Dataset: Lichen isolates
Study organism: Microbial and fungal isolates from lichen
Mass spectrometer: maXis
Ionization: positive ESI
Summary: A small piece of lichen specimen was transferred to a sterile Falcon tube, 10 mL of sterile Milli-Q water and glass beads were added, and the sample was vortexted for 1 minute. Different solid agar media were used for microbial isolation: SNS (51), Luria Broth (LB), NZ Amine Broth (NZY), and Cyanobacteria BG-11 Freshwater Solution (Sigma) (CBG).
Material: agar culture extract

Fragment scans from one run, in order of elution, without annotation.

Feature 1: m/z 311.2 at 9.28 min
strong (>30%): 311.2
medium (5-30%): 51.8 91.1 111.9 139.1 149.0 160.0 160.8 167.0 168.0 185.1 192.1 195.6 217.6 246.1 249.1 251.6 256.1 256.5 257.1 258.4 261.1 272.1 272.3 293.2 294.1 303.4 309.1

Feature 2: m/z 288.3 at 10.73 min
strong (>30%): 288.3
medium (5-30%): 81.1 106.1 125.0 135.7 140.0 145.7 149.9 168.3 171.1 172.0 172.1 173.9 175.0 207.9 210.7 220.5 229.9 238.1 241.0 242.0 258.9 260.9 261.4 285.8 286.1 286.2 288.2

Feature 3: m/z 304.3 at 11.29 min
strong (>30%): 304.3
medium (5-30%): 179.1 204.9 256.3 263.9 286.3 288.2 295.7 304.2
weak (<5%): 58.9 118.1 119.6 123.1 124.8 147.4 151.2 157.7 186.0 218.0 222.9 223.1 257.3 262.8 263.0 269.9 287.2 290.4 302.2

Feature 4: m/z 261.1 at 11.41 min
strong (>30%): 261.1
medium (5-30%): 259.3
weak (<5%): 52.6 55.0 67.9 86.1 94.9 123.2 133.8 135.1 136.0 158.0 164.9 171.8 193.9 201.1 211.7 213.4 215.1 216.9 222.0 229.0 237.3 240.7 241.3 249.5 255.6 259.1

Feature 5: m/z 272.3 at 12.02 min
strong (>30%): 272.3
medium (5-30%): 56.7 61.8 68.5 76.0 90.5 106.5 107.1 108.3 113.2 113.7 123.1 128.9 132.6 137.0 149.1 169.3 195.9 205.1 207.4 219.0 259.5 272.2

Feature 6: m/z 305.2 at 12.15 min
strong (>30%): 305.2
medium (5-30%): 58.8 88.4 106.8 138.2 141.1 143.0 151.1 156.9 157.4 165.1 172.0 178.4 207.0 213.9 226.0 236.9 239.0 239.6 242.9 245.9 251.6 253.9 281.9 283.9 289.1 290.2 296.4

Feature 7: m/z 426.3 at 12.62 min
strong (>30%): 285.2
medium (5-30%): 55.2 95.1 115.9 126.4 142.0 156.9 191.0 211.2 230.0 236.5 265.4 268.8 270.1 270.3 281.0 282.8 286.2 287.3 289.2 326.9 344.8 366.1 367.9 384.0 387.4
weak (<5%): 254.3 255.2

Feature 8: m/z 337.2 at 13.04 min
strong (>30%): 337.2
medium (5-30%): 56.6 71.2 107.8 137.8 180.0 239.1 239.2 243.5 299.1 299.1 300.3 307.5 315.1 337.0 337.1 337.3

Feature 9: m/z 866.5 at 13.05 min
strong (>30%): 311.3 453.2 454.2
medium (5-30%): 137.1 163.1 190.6 191.8 219.2 237.2 238.2 277.2 312.3 313.2 401.0 437.2 450.2 451.3 452.3 453.3 455.2 489.8
weak (<5%): 172.2 250.7 323.8 348.0 363.5 451.1 647.8

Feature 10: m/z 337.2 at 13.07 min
strong (>30%): 337.2
medium (5-30%): 239.2
weak (<5%): 122.1 125.6 127.0 144.3 167.1 179.1 192.0 196.9 205.1 211.6 219.2 222.7 225.1 245.3 251.0 283.9 289.1 311.7 330.9 335.3 335.3 337.1 337.4

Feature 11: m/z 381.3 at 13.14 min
strong (>30%): 381.3
medium (5-30%): 55.9 136.1 165.7 171.1 173.1 177.2 204.8 210.9 222.2 235.1 237.1 246.8 250.0 262.8 288.3 304.1 323.1 341.1 343.9 367.3 379.2 379.3 381.2

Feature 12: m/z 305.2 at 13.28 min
strong (>30%): 305.2
medium (5-30%): 56.2 74.5 106.1 194.9 205.4 206.2 209.2 211.0 222.9 224.1 226.1 228.9 236.8 237.1 237.9 247.9 252.7 263.9 280.9 303.1 304.9 305.0 305.1 305.1
weak (<5%): 239.2 258.9 263.9

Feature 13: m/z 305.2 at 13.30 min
strong (>30%): 305.2
medium (5-30%): 239.2 263.2 305.2
weak (<5%): 80.0 98.2 117.7 146.0 150.8 156.1 161.1 165.0 182.4 207.1 207.2 213.9 218.0 225.6 226.3 237.6 249.2 258.2 261.2 265.9 280.9 282.1 301.1 302.1

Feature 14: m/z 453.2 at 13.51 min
strong (>30%): 453.2
medium (5-30%): 87.7 133.0 159.9 164.2 173.1 220.9 311.2 311.3 312.3 313.3 322.9 328.5 337.2 339.9 346.8 369.8 383.9 403.6 411.7 434.3 451.3 451.3 453.4

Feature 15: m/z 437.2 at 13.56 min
strong (>30%): 437.2
medium (5-30%): 131.9 133.1 171.0 189.6 202.5 211.1 219.9 277.0 279.1 307.2 319.3 344.9 345.4 349.6 362.6 375.8 384.7 388.0 392.2 397.2 408.2 415.2 420.4 422.4 433.8 434.3 435.4

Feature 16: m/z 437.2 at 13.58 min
strong (>30%): 437.2
medium (5-30%): 50.9 56.4 63.4 124.0 168.1 184.0 184.9 221.1 221.8 224.0 237.1 279.0 319.2 339.3 370.9 378.1 383.3 393.9 398.2 411.8 421.4 422.4 428.3 437.1 437.2 437.4 437.4

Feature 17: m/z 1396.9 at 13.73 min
strong (>30%): 325.3 466.3
medium (5-30%): 99.1 168.0 191.0 216.1 294.3 319.4 325.2 326.3 338.7 448.3 449.2 459.4 467.3 931.6 932.6 933.6 933.6 934.6 1396.9
weak (<5%): 278.0 399.8 411.0 434.5 467.2 775.7 984.5

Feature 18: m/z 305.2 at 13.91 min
strong (>30%): 305.2
medium (5-30%): 108.0 251.2 263.1 264.1 295.7 303.1 305.0 305.2
weak (<5%): 156.0 156.3 195.2 208.9 209.9 210.9 215.8 240.1 241.2 245.1 274.5 283.1

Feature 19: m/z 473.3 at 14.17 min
strong (>30%): 313.3 415.2 433.2
medium (5-30%): 49.9 95.1 106.5 108.9 113.1 121.0 146.0 173.1 176.3 187.2 195.0 226.5 273.7 305.1 308.9 309.1 314.3 353.1 353.3 380.3 384.0 391.2 417.0 434.2 451.8

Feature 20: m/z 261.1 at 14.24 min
strong (>30%): 261.1
medium (5-30%): 78.5 110.3 146.3 161.0
weak (<5%): 60.3 116.9 136.9 154.9 175.9 192.3 192.4 205.1 222.6 224.5 238.3 241.1 241.1 241.2 259.1 261.0

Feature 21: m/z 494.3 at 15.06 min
strong (>30%): 353.3 354.3
medium (5-30%): 355.3 494.3
weak (<5%): 95.0 97.1 121.1 159.0 171.6 177.2 195.3 198.1 205.2 216.1 224.7 279.3 285.3 304.5 309.8 319.4 322.3 323.3 353.2 356.3 369.2 421.4 448.8 476.3

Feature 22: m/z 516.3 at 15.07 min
strong (>30%): 516.3
medium (5-30%): 61.4 67.2 97.1 109.1 118.1 121.0 122.0 144.4 163.1 164.0 195.0 279.1 288.7 310.9 353.3 354.3 354.3 361.3 379.9 381.7 418.1 419.2 473.3 474.2 474.3 475.3 482.8

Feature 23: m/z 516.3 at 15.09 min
strong (>30%): 516.3
medium (5-30%): 64.7 105.1 109.1 121.0 135.1 164.0 195.0 320.9 353.3 357.3 473.3 474.3
weak (<5%): 73.6 91.6 136.1 144.9 165.0 177.0 241.2 261.3 339.4 354.3 365.1 381.2 455.3 493.2 513.4

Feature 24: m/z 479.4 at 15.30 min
strong (>30%): 421.4 461.4 479.4
medium (5-30%): 105.3 125.1 136.3 192.1 209.1 225.1 242.2 251.2 251.9 302.1 321.2 321.3 322.4 339.3 340.3 386.6 394.3 411.0 423.4 449.1 459.4 462.3 462.4 477.2 477.3

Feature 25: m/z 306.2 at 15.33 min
strong (>30%): 51.1 74.3 96.1 144.9 208.5 208.9 236.2 276.2 295.6 306.2
medium (5-30%): 116.4 149.0 174.3 190.9 217.7 219.9 235.1 238.4 268.8 304.1 304.2

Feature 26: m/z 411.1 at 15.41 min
strong (>30%): 411.1
medium (5-30%): 114.0 123.9 133.5 222.2 232.8 233.4 233.7 266.7 294.2 363.9 380.7 391.2 400.3
weak (<5%): 169.7 174.1 199.9 205.1 211.1 224.0 230.9 247.4 263.2 340.7 376.4 409.2 411.3 411.3

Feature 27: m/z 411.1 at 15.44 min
strong (>30%): 411.1
medium (5-30%): 115.6 120.6 240.9 243.3 252.7 273.8 276.8 300.4 303.6 336.6 359.3 370.1 373.7 383.7 390.9 406.8
weak (<5%): 217.9 232.2 248.9 250.2 278.5 307.0 315.1 315.7 361.3 411.0 411.2

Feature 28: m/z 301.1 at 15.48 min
strong (>30%): 301.1
medium (5-30%): 281.1 283.0 299.1
weak (<5%): 70.9 119.3 137.1 170.6 177.1 188.1 193.8 198.3 199.1 203.0 230.9 232.8 235.8 236.5 245.1 248.1 249.0 255.2 265.0 267.0 275.3 284.2 287.4 301.0

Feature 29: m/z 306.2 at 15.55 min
strong (>30%): 149.0 306.2
medium (5-30%): 106.2 107.1 127.1 143.0 144.4 151.1 166.2 195.2 226.4 233.9 238.0 245.1 248.2 261.9 279.0 282.9 286.3 288.1 289.1 291.1 303.7 304.1

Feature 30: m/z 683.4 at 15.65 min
strong (>30%): 683.4
medium (5-30%): 126.6 225.1 308.3 335.2 394.2 435.4 441.3 455.3 464.8 530.0 538.5 614.3 615.4 678.5

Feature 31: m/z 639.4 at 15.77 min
strong (>30%): 639.4
medium (5-30%): 58.7 104.5 170.1 178.1 186.1 227.0 266.0 347.2 422.2 435.9 521.2 553.3 554.2 601.0
weak (<5%): 117.1 301.2 434.3 455.3 500.9 504.3 513.2 561.9 570.6 576.1 607.9 615.3 637.9

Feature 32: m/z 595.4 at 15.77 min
strong (>30%): 595.4
medium (5-30%): 79.6 168.0 185.9 199.1 215.1 259.1 267.0 293.2 306.9 315.2 379.2 469.2 473.3 493.8 511.3 549.1 592.5 593.5
weak (<5%): 171.1 188.1 271.2 298.3 509.3 513.5 520.7 524.8 595.2

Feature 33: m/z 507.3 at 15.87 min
strong (>30%): 507.3
medium (5-30%): 99.0 129.0 140.7 142.1 156.1 171.1 200.1 243.1 301.2 367.3 376.6 382.0 423.8 442.1 442.1 491.3 505.3

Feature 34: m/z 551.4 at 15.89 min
strong (>30%): 551.4
medium (5-30%): 215.1 466.3
weak (<5%): 55.9 76.9 109.1 122.2 140.0 159.0 173.1 214.8 258.7 271.0 278.1 287.1 326.8 327.9 349.0 458.8 465.2 479.3 482.9 488.9 533.5 541.1 544.1 548.4 548.9

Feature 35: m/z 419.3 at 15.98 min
strong (>30%): 419.3
medium (5-30%): 125.0 232.1 419.1
weak (<5%): 127.3 155.1 161.1 165.1 203.9 217.0 240.6 248.1 281.9 293.1 295.1 311.2 322.2 342.3 350.1 363.1 371.5 377.8 379.3 416.3 417.2 417.3 417.8

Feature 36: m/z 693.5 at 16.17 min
strong (>30%): 693.5
medium (5-30%): 226.9 252.9 286.5 293.0 301.1 307.2 363.2 393.3 401.9 405.2 456.3 469.9 521.9 539.0 561.9 592.2 595.7 601.8 628.9 631.9 689.2 691.4 693.6 693.7

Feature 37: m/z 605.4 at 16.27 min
strong (>30%): 605.4
medium (5-30%): 139.1 142.2 173.3 218.2 227.0 244.9 266.0 281.9 286.8 361.1 407.9 468.9 481.2 551.5 561.0 569.0 569.2 599.4
weak (<5%): 603.4

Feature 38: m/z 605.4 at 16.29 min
strong (>30%): 605.4
medium (5-30%): 76.2 147.9 159.0 173.1 184.0 200.9 202.1 226.9 227.0 238.9 301.1 308.1 320.7 337.1 343.3 352.5 464.3 480.8 583.4 587.4 602.3 605.3
weak (<5%): 605.6

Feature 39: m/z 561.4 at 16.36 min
strong (>30%): 561.4
weak (<5%): 239.6 333.9 356.1 367.3 376.9 394.2 418.9 453.7 479.8 486.4 503.2 513.3 538.7 549.5 558.4 558.9 559.1 559.4 559.5 561.3

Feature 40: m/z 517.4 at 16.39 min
strong (>30%): 517.4
weak (<5%): 70.5 105.1 184.9 215.7 242.9 251.0 301.1 304.1 335.0 358.5 361.0 362.1 475.0 505.2 509.5 515.4 517.1

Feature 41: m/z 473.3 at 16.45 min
strong (>30%): 473.3
medium (5-30%): 221.1 260.8 296.5 427.2
weak (<5%): 183.4 195.6 200.9 217.1 271.5 304.9 310.2 346.9 355.2 431.3 449.2 470.6 471.2 471.3 471.3 473.1

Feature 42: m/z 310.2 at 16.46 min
strong (>30%): 310.2
medium (5-30%): 50.5 113.5 117.8 124.3 131.1 137.1 151.2 200.1 206.2 217.2 221.2 237.3 259.8 269.6 283.1 284.3 291.2 308.2 308.3

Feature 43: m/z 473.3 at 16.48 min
strong (>30%): 473.3
medium (5-30%): 123.1 184.9 187.1 213.5 225.1 238.8 266.0 285.9 309.2 329.2 331.2 334.7 422.9 450.1 469.5 471.3

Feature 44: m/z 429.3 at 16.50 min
strong (>30%): 429.3
medium (5-30%): 63.4 71.1 129.8 139.3 153.6 159.0 169.1 173.1 188.5 226.9 300.1 305.5 311.3 359.1 362.9 383.3 395.3 398.4 415.2 429.4
weak (<5%): 162.9 279.2 315.8 334.3 384.0 426.2 427.3

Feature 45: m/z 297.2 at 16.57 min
strong (>30%): 297.2
medium (5-30%): 75.6 128.3 155.2 159.0 170.7 206.6 227.0 228.1 245.2 249.6 253.9 261.1 269.3 273.1 281.0 282.1 288.6 295.1 295.2 295.3 297.1 297.2

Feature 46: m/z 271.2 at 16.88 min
strong (>30%): 271.2
medium (5-30%): 71.1 74.2 81.4 107.2 133.2 163.1 186.5 209.4 219.2 221.7 227.2 228.2 229.2 238.0 247.9 267.8 269.1 269.2 271.1
weak (<5%): 101.3 170.0 211.2 224.4 233.0

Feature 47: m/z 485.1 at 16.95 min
strong (>30%): 485.1
medium (5-30%): 70.2 159.0 183.0 266.0 280.1 306.0 344.4 357.3 370.2 372.1 402.3 424.0 424.4 444.1 445.4 469.3 482.3 482.5 483.3 483.4

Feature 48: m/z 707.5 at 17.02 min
strong (>30%): 707.5
medium (5-30%): 270.0 427.3 562.5 567.5 573.1 705.5 707.7
weak (<5%): 117.9 227.0 239.2 283.3 291.2 294.2 335.2 336.9 374.3 404.9 430.9 507.1 507.9 614.0 635.5 636.4 678.1 700.3 701.7 704.4

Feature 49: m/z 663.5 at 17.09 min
strong (>30%): 663.5
medium (5-30%): 524.5
weak (<5%): 46.4 50.5 108.9 130.0 149.0 164.4 227.0 245.0 263.2 269.6 298.3 352.8 362.9 378.9 380.3 443.9 455.3 463.2 473.1 505.9 511.3 523.5 576.7 597.2 615.4 663.6

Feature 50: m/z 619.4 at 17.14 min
strong (>30%): 619.4
medium (5-30%): 108.0 135.0 194.2 226.9 257.2 310.3 329.0 347.8 355.0 355.7 398.0 463.5 503.3 504.0 540.0 555.3 556.0 556.8 582.6 586.9 597.2 602.1 615.4 617.0 617.6 617.9 619.5

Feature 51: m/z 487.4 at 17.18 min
strong (>30%): 487.4
medium (5-30%): 128.9 148.0 154.4 167.8 173.1 200.7 216.9 217.1 227.5 254.1 273.2 281.3 337.0 339.3 350.0 359.4 373.7 376.9 397.8 421.2 453.3 454.4 472.4 485.1 485.2 485.4
weak (<5%): 357.3
